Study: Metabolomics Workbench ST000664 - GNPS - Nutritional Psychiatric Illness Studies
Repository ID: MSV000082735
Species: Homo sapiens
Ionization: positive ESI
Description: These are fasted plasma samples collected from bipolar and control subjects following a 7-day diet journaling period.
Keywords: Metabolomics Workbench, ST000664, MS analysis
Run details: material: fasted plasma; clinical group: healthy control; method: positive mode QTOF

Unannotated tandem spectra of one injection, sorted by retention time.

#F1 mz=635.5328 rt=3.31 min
mz = np.array([575.3151, 575.2745, 517.2933, 517.2540, 441.3240, 373.2261, 355.2193, 355.2075, 353.1969, 329.2394, 319.1978, 293.0037, 291.0713, 232.9899, 195.0264, 59.0629])
intensity = np.array([15, 6, 8, 61, 21, 21, 36, 23, 10, 100, 11, 11, 8, 9, 5, 57])

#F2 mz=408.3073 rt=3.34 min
mz = np.array([408.3087, 362.3013, 294.1705, 266.1740, 250.1773, 249.1699, 248.1656, 236.1642, 222.1819, 221.1744, 220.1670, 206.1536, 192.1361, 178.1215, 164.1031, 150.0879, 149.0217, 136.0730, 94.0262, 81.0195])
intensity = np.array([41, 21, 4, 25, 100, 6, 5, 5, 5, 74, 10, 10, 6, 5, 6, 5, 4, 3, 5, 14])

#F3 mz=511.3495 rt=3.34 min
mz = np.array([511.3510, 451.0576, 390.9713, 336.2291, 317.1228, 59.0625])
intensity = np.array([100, 8, 29, 5, 5, 23])

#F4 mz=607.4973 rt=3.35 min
mz = np.array([549.3502, 547.2698, 547.2402, 473.2084, 465.2568, 443.2372, 413.2743, 341.2553, 341.2392, 341.2214, 323.2267, 217.0158, 195.0426, 59.0634])
intensity = np.array([14, 15, 12, 8, 8, 7, 42, 7, 12, 7, 100, 11, 5, 9])

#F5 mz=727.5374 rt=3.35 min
mz = np.array([727.5271, 667.5157, 667.4725, 667.3849, 607.5342, 607.4933, 443.2692, 441.9929, 383.2562, 341.2364, 327.2234, 323.2405, 323.2203, 309.2091])
intensity = np.array([6, 100, 4, 3, 5, 19, 18, 5, 9, 4, 7, 7, 12, 19])

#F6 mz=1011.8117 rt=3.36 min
mz = np.array([1011.8176, 951.8211, 951.7079, 951.6187, 949.6496, 929.7036, 727.5529, 727.4634, 668.5493, 667.5374, 667.5175, 667.4832, 667.4323, 667.3849, 619.5046, 619.4722])
intensity = np.array([100, 5, 5, 8, 5, 8, 7, 19, 7, 30, 79, 6, 11, 11, 6, 13])

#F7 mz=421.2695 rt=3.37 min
mz = np.array([421.2651, 404.3203, 386.3232, 338.9717, 313.9973, 300.9926, 275.0152, 257.0031, 256.9736, 198.9707, 195.0368, 169.0254, 112.9985, 59.0626])
intensity = np.array([95, 8, 8, 19, 15, 5, 12, 26, 15, 4, 17, 100, 41, 7])

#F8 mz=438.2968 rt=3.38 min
mz = np.array([438.2983, 421.3624, 421.2692, 419.9633, 239.1472, 169.0261, 113.0002])
intensity = np.array([20, 5, 100, 3, 7, 87, 12])

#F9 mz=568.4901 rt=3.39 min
mz = np.array([551.4637, 533.4518, 515.4452, 510.3274, 505.4684, 497.4421, 487.4562, 417.3774, 401.3412, 393.3004, 279.2331, 265.2145, 149.1292])
intensity = np.array([45, 100, 45, 4, 5, 25, 10, 7, 6, 4, 19, 8, 3])

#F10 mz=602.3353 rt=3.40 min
mz = np.array([602.3295, 584.4986, 548.4274, 482.2247, 446.9738, 408.3026, 362.3039, 294.1682, 266.1733, 250.1805, 248.1633, 236.1629, 221.1743, 220.1661, 217.0182, 206.1485, 178.1131, 81.0208])
intensity = np.array([64, 15, 6, 5, 4, 100, 22, 6, 22, 66, 3, 5, 65, 10, 92, 12, 4, 5])

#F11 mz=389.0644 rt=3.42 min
mz = np.array([389.0659, 371.0525, 195.0357, 134.9783, 116.9676])
intensity = np.array([7, 22, 100, 5, 30])

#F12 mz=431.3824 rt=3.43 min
mz = np.array([237.0833, 195.0355, 134.9801, 116.9678])
intensity = np.array([100, 59, 5, 20])

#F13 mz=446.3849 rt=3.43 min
mz = np.array([446.3891, 429.2874, 405.3076, 309.2087, 195.0432, 60.0581, 59.0743, 59.0622])
intensity = np.array([100, 6, 11, 10, 8, 4, 8, 61])

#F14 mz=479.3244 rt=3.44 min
mz = np.array([479.3258, 358.9738, 315.0245, 314.9756, 309.2199, 195.0377, 100.1149, 59.0635])
intensity = np.array([100, 12, 5, 6, 5, 9, 7, 39])

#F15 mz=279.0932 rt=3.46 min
mz = np.array([279.0912, 219.0907, 219.0540, 219.0172, 205.0861, 201.0467, 177.0427, 177.0066, 173.0518, 159.0324, 158.9962, 158.0118, 149.0229, 98.9759])
intensity = np.array([100, 5, 15, 4, 3, 44, 3, 5, 4, 32, 51, 3, 31, 83])

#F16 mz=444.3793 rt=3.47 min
mz = np.array([444.3810, 427.3090, 426.2622, 409.3782, 384.2588, 381.3691, 364.3486, 363.3609, 315.1798, 175.9170, 151.1565, 100.1118, 59.0622])
intensity = np.array([100, 2, 2, 5, 7, 14, 3, 4, 3, 4, 2, 4, 62])

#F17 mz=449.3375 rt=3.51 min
mz = np.array([449.3351, 432.3535, 432.3445, 432.3242, 431.3578, 431.0120, 414.3319, 389.2605, 387.0766, 367.2776, 367.2614, 342.3121, 255.1301, 253.0878, 244.8250, 212.9500, 195.0394, 195.0299, 147.0612, 129.0553, 116.9716, 59.0625])
intensity = np.array([100, 9, 15, 4, 14, 14, 44, 3, 15, 8, 5, 3, 4, 5, 5, 4, 13, 4, 3, 3, 3, 71])

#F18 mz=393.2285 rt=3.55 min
mz = np.array([393.2321, 376.2712, 376.2542, 375.3158, 232.9888, 217.0215, 195.0481, 195.0303, 175.0356, 167.0340, 164.0795, 151.0293, 150.0261, 149.0222, 116.9699, 115.0804, 113.1341, 113.0595, 100.1141, 98.9735, 59.0594, 57.0719])
intensity = np.array([32, 16, 9, 12, 9, 22, 9, 23, 8, 18, 10, 50, 54, 100, 11, 7, 6, 6, 19, 8, 15, 13])

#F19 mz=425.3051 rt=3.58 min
mz = np.array([425.3070, 407.2945, 390.3480, 390.3215, 369.2457, 365.3257, 365.2203, 364.7740, 327.2900, 323.2255, 321.0142, 313.1852, 279.2341, 261.0018, 257.1200, 240.1479, 211.1114, 202.9525, 195.0349, 161.1300, 59.0622, 57.0736])
intensity = np.array([100, 3, 3, 9, 4, 64, 11, 3, 6, 10, 8, 20, 4, 4, 14, 7, 3, 3, 9, 5, 3, 3])

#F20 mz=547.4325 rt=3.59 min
mz = np.array([547.4387, 509.2639, 487.2879, 487.2469, 487.0361, 445.0227, 438.4133, 427.0096, 421.0085, 397.2643, 353.2435, 324.9043, 295.2201, 232.9900, 217.0138, 195.0343, 146.8729, 128.9494, 59.0621])
intensity = np.array([38, 7, 3, 10, 38, 12, 5, 100, 3, 4, 5, 19, 6, 9, 11, 3, 3, 3, 12])

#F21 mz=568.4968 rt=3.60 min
mz = np.array([551.4642, 550.3644, 533.4538, 515.4479, 510.3686, 510.3105, 497.4325, 487.4590, 487.4292, 449.0030, 417.3723, 415.3528, 399.3675, 279.2321, 265.2185, 151.1503, 137.1314, 123.1206])
intensity = np.array([42, 3, 100, 44, 4, 5, 32, 10, 4, 4, 7, 4, 4, 44, 10, 4, 3, 3])

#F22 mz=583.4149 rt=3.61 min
mz = np.array([583.4122, 566.2574, 565.4071, 565.0856, 479.2646, 405.2337, 389.0660, 371.0547, 329.0087, 195.0362, 116.9687])
intensity = np.array([23, 8, 7, 17, 27, 5, 41, 88, 5, 100, 9])

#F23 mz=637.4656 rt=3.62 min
mz = np.array([637.4647, 628.9523, 601.4518, 601.4172, 581.2424, 577.3151, 577.2435, 563.2151, 555.2401, 525.1810, 515.2496, 503.2575, 469.1121, 457.2787, 443.3441, 443.2404, 401.1823, 323.2286, 279.0572, 217.0147, 195.0381, 59.0628])
intensity = np.array([100, 13, 6, 15, 37, 13, 11, 4, 5, 13, 5, 6, 4, 8, 18, 5, 4, 4, 5, 6, 10, 13])

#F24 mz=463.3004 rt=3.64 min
mz = np.array([463.3018, 428.3552, 403.3013, 381.2955, 195.0348, 105.0006, 104.9930])
intensity = np.array([82, 5, 8, 100, 10, 5, 15])

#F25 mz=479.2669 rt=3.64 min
mz = np.array([437.2721, 419.2504, 405.2359, 405.2239, 397.0141, 396.9888, 315.0018, 314.9813, 282.0394, 256.9839, 213.0043, 195.0289, 116.9707, 59.0641])
intensity = np.array([14, 56, 41, 41, 27, 55, 79, 18, 35, 88, 100, 43, 37, 16])

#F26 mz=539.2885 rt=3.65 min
mz = np.array([539.2864, 482.4453, 479.2644, 423.2428, 405.2294, 284.0464])
intensity = np.array([21, 3, 100, 5, 19, 3])

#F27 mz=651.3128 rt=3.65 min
mz = np.array([634.5463, 591.3041, 591.2810, 591.2248, 573.2970, 535.2563, 517.2527, 415.1534, 367.2765, 367.2629, 325.0404, 325.0251, 293.0029, 250.9846, 232.9811, 217.0128, 195.0293, 148.8861])
intensity = np.array([9, 44, 51, 10, 4, 7, 100, 3, 5, 15, 6, 13, 6, 5, 29, 12, 3, 4])

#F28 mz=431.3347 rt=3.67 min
mz = np.array([413.3392, 413.3161, 341.3027, 340.2940, 237.0836, 195.0362, 134.9784, 116.9678])
intensity = np.array([6, 6, 3, 6, 100, 68, 5, 21])

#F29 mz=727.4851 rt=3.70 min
mz = np.array([727.4855, 691.4160, 368.2695, 367.3357, 366.3180, 184.0759, 59.0664])
intensity = np.array([100, 5, 4, 16, 5, 9, 11])

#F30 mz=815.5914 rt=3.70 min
mz = np.array([815.5910, 755.5710, 681.5352, 663.5234, 457.2843, 415.2721, 397.2621, 341.2368, 323.2262])
intensity = np.array([93, 43, 11, 10, 100, 6, 10, 4, 23])

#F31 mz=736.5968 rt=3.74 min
mz = np.array([736.6002, 557.9442, 557.4442, 415.2734, 378.7916, 378.3487, 378.2907, 377.3462, 376.3438, 361.3209, 360.3191, 359.3153, 343.3125, 342.3081, 341.3046, 323.2255, 245.1592])
intensity = np.array([15, 8, 87, 7, 4, 7, 100, 10, 6, 12, 20, 13, 7, 13, 12, 10, 6])

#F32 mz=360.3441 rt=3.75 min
mz = np.array([342.3086, 286.2849, 268.2707, 267.2668, 95.0869, 71.0884, 57.0726])
intensity = np.array([100, 5, 21, 5, 3, 4, 5])

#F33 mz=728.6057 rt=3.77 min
mz = np.array([549.9559, 549.4935, 549.4575, 549.3516, 549.3173, 457.2732, 399.2918, 397.2756, 381.2896, 370.3178, 370.3011, 370.1984, 341.3056, 289.1536, 280.1665, 237.1691])
intensity = np.array([6, 4, 100, 16, 6, 7, 38, 8, 13, 8, 61, 55, 17, 7, 6, 9])

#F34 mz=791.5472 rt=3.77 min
mz = np.array([791.5472, 755.5676, 681.5321, 663.5203, 489.3086, 433.2410, 415.2733, 397.2630, 379.2511, 341.2316, 323.2265])
intensity = np.array([100, 38, 30, 24, 3, 11, 14, 15, 2, 6, 31])

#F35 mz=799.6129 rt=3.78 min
mz = np.array([799.6161, 781.3028, 739.5922, 721.5964, 665.5801, 665.5472, 647.5522, 441.3054, 440.9790, 423.3049, 399.2935, 323.2291, 307.2513, 184.0699, 175.0437])
intensity = np.array([58, 3, 70, 8, 9, 11, 6, 100, 5, 6, 15, 3, 6, 3, 4])

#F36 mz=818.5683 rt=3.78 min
mz = np.array([818.5671, 756.5770, 755.5657, 681.5239, 460.2570, 397.2617, 341.2361, 323.2232])
intensity = np.array([100, 3, 3, 2, 60, 5, 2, 14])

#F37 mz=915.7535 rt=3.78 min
mz = np.array([855.4954, 736.5958, 557.9431, 557.4442, 378.7901, 378.2893])
intensity = np.array([4, 20, 10, 100, 3, 53])

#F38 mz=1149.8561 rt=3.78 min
mz = np.array([1149.8547, 791.5456, 755.5650, 681.5319, 663.5250])
intensity = np.array([10, 100, 19, 3, 4])

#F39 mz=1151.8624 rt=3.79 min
mz = np.array([1151.8480, 793.5461, 792.5523, 791.5432, 757.5891, 755.5651])
intensity = np.array([13, 100, 26, 8, 3, 14])

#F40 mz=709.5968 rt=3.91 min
mz = np.array([709.5923, 692.5668, 425.3105, 233.1743, 175.1331, 117.0907])
intensity = np.array([50, 31, 100, 6, 9, 6])

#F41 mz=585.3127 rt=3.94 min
mz = np.array([567.1743, 567.0833, 524.9631, 481.2659, 479.2996, 391.0609, 372.2363, 372.0586, 371.0525, 196.0402, 195.0364, 134.9801, 116.9680])
intensity = np.array([3, 6, 4, 3, 6, 4, 3, 6, 4, 4, 100, 3, 11])

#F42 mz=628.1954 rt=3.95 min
mz = np.array([628.1962, 611.1679, 593.1563, 445.1236, 429.0891, 371.1009, 355.0709, 341.0181, 297.0829, 285.0089, 281.0512, 266.9987, 241.0750, 223.0637, 207.0324])
intensity = np.array([50, 6, 8, 30, 17, 100, 95, 22, 8, 3, 21, 21, 4, 25, 8])

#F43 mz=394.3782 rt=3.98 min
mz = np.array([394.3792, 377.3286, 335.0629, 311.0142, 293.1882, 293.0034, 251.0004, 232.9850, 200.0421, 195.1224, 150.0275, 149.0216, 148.8868, 146.8720, 133.0862, 89.0608, 59.0625])
intensity = np.array([53, 35, 5, 10, 3, 51, 7, 47, 5, 26, 5, 3, 5, 5, 4, 10, 100])

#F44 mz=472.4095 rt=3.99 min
mz = np.array([472.4103, 437.3952, 414.2962, 413.2670, 412.2334, 412.2119, 412.1302, 409.4115, 409.3986, 372.0630, 338.2043, 323.2147, 206.0031, 195.0390, 115.0738, 103.0736, 59.0638])
intensity = np.array([100, 2, 2, 9, 7, 1, 4, 2, 4, 4, 16, 4, 2, 3, 1, 3, 26])

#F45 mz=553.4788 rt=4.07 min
mz = np.array([553.4749, 535.4927, 517.5139, 517.4684, 517.4501, 493.2840, 489.4652, 457.2947, 457.2799, 443.2699, 433.2291, 323.2242, 255.2291, 247.2583, 219.2103, 217.0155, 195.0354, 116.9675])
intensity = np.array([24, 13, 10, 8, 22, 30, 10, 5, 24, 7, 10, 27, 5, 4, 3, 8, 100, 22])

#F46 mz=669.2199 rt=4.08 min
mz = np.array([669.2169, 651.0751, 636.0101, 607.1935, 607.1449, 548.9632, 545.2264, 442.0020, 440.9763, 390.9622, 279.0841, 195.0398, 59.0640])
intensity = np.array([100, 2, 5, 2, 4, 6, 8, 1, 8, 3, 3, 2, 23])

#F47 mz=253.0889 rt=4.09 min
mz = np.array([253.0895, 195.0360, 134.9764, 116.9684, 59.0627])
intensity = np.array([13, 100, 5, 66, 33])

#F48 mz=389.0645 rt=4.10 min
mz = np.array([389.0664, 371.0527, 195.0360, 134.9788, 116.9678])
intensity = np.array([8, 22, 100, 5, 34])

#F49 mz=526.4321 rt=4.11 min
mz = np.array([526.4249, 524.7717, 509.3960, 327.2020, 133.0812, 89.0595])
intensity = np.array([100, 5, 9, 37, 9, 8])

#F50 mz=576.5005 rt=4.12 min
mz = np.array([576.4972, 559.4689, 541.4617, 523.4658, 523.4444, 461.3598, 447.3432, 375.3248, 279.2299, 137.1331, 95.0869])
intensity = np.array([75, 100, 11, 3, 4, 4, 5, 5, 67, 4, 3])

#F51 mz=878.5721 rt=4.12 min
mz = np.array([875.7910, 843.5280, 749.4871, 749.4418, 749.4114, 731.4404, 731.4122, 693.3898, 693.3591, 675.3524, 637.3151, 619.2925, 583.3603, 581.2305, 563.2231, 527.3435, 527.3174, 527.2935, 525.5997, 471.2561, 471.2339, 415.1753])
intensity = np.array([12, 17, 7, 75, 34, 7, 47, 17, 100, 51, 42, 23, 28, 27, 61, 9, 13, 62, 12, 31, 69, 43])

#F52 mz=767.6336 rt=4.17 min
mz = np.array([767.6355, 750.6695, 750.6065, 483.3524, 349.2639, 291.2120, 233.1738, 175.1342, 117.0905])
intensity = np.array([52, 4, 37, 100, 4, 4, 5, 9, 8])

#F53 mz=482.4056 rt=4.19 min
mz = np.array([482.4125, 465.4166, 465.3785, 423.3381, 423.3015, 383.3456, 283.1756, 239.1556, 239.1371, 195.0289, 177.1091, 133.0859, 100.1156, 89.0598, 59.0632])
intensity = np.array([100, 9, 33, 5, 22, 19, 86, 4, 5, 3, 15, 21, 6, 18, 4])

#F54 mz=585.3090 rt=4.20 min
mz = np.array([479.2964, 423.2980, 195.0353, 116.9677])
intensity = np.array([8, 4, 100, 12])

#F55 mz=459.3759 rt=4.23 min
mz = np.array([442.3014, 397.0009, 396.9773, 338.9725, 325.2339, 195.0395, 59.0634])
intensity = np.array([70, 37, 30, 7, 20, 10, 100])

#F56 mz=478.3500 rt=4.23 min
mz = np.array([461.3911, 461.3588, 460.1944, 396.3179, 383.3304, 371.1021, 355.0679, 314.9799, 284.2390, 223.0590, 137.0583, 100.1317, 100.1125, 88.0810])
intensity = np.array([26, 86, 53, 25, 48, 47, 87, 11, 10, 37, 14, 19, 100, 96])

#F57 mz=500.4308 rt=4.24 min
mz = np.array([500.4249, 465.3672, 440.2797, 324.2319, 323.2263, 195.0414, 100.1130, 83.0840])
intensity = np.array([100, 34, 4, 11, 11, 11, 67, 7])

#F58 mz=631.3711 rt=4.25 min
mz = np.array([599.4505, 571.4025, 571.3098, 571.2542, 531.2897, 437.3653, 437.3315, 437.2794, 374.1122, 374.0948, 373.0982, 372.0940, 371.0920, 358.0751, 357.0689, 356.0726, 355.0687, 253.0879, 224.0613, 217.0140, 195.0365, 59.0615])
intensity = np.array([11, 15, 8, 11, 8, 5, 100, 10, 26, 15, 25, 22, 4, 9, 15, 7, 8, 42, 9, 16, 35, 16])

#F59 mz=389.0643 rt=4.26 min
mz = np.array([389.0685, 372.3149, 371.0547, 195.0360, 134.9797, 129.0540, 116.9674])
intensity = np.array([5, 3, 18, 100, 4, 3, 30])

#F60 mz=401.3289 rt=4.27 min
mz = np.array([383.3304, 383.3025, 365.3207, 360.3208, 343.0764, 341.2905, 341.0929, 340.9799, 340.9526, 296.9566, 296.9438, 289.0669, 280.9245, 259.0665, 232.9636, 217.1960, 214.9498, 195.0394, 149.0213, 136.9418, 88.0756, 59.0626])
intensity = np.array([69, 8, 15, 100, 11, 18, 38, 33, 12, 44, 17, 52, 26, 6, 12, 12, 19, 19, 12, 7, 8, 31])
